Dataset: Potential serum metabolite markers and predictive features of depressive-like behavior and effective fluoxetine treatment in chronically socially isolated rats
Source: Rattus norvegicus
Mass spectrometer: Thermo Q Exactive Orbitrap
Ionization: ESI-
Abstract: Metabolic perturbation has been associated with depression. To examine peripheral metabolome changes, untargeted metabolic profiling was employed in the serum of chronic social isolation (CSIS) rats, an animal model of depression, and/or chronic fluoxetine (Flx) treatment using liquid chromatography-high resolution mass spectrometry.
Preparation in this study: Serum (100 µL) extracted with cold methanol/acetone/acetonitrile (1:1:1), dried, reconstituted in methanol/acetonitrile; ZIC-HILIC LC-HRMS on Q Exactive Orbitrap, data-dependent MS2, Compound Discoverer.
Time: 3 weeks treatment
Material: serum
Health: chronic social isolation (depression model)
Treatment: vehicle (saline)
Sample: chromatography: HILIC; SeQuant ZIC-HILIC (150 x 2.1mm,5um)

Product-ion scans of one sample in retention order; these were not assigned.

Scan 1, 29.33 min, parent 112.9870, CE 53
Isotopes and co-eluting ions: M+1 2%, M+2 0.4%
(109.110,14)
(91.977,20)
(68.996,100)
(55.024,16)

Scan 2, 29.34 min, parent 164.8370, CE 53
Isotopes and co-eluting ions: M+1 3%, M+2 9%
(164.838,100)
(130.262,23)
(122.467,25)
(91.975,34)
(64.584,21)
(60.141,21)
(58.867,20)
(55.743,20)
(54.092,19)

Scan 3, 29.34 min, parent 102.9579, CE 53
(99.295,96)
(96.690,92)
(65.275,100)
(63.976,85)
(54.016,78)
(51.418,83)

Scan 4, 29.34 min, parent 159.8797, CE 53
(142.943,92)
(122.676,99)
(88.058,100)
(81.969,91)
(67.643,78)
(50.725,78)

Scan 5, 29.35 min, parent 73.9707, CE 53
(58.922,100)
(53.637,96)
(50.313,93)

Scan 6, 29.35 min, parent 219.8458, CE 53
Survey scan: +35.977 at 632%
(219.846,100)
(154.484,74)
(79.094,75)
(71.243,73)
(70.874,62)
(68.007,66)
(65.388,62)
(50.408,60)

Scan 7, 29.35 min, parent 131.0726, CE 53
(124.044,97)
(89.675,84)
(89.199,82)
(72.472,86)
(72.327,100)
(61.431,77)
(54.655,88)
(53.000,81)

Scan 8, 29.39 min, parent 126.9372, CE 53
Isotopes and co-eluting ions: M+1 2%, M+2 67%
(122.796,100)
(112.017,80)
(96.531,82)
(82.946,86)
(72.100,75)
(65.378,82)
(63.556,69)

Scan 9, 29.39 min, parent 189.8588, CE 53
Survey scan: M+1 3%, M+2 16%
(161.877,65)
(143.867,100)
(85.108,18)
(64.909,21)
(61.988,80)
(53.931,20)

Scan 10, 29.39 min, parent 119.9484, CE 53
(96.712,8)
(85.384,10)
(79.353,9)
(65.551,8)
(61.988,100)
(53.721,7)

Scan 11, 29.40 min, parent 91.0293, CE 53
(91.030,100)
(88.891,98)
(67.952,88)

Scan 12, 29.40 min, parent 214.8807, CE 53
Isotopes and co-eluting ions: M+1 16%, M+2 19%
(191.852,100)
(144.168,85)
(109.037,89)
(105.001,89)
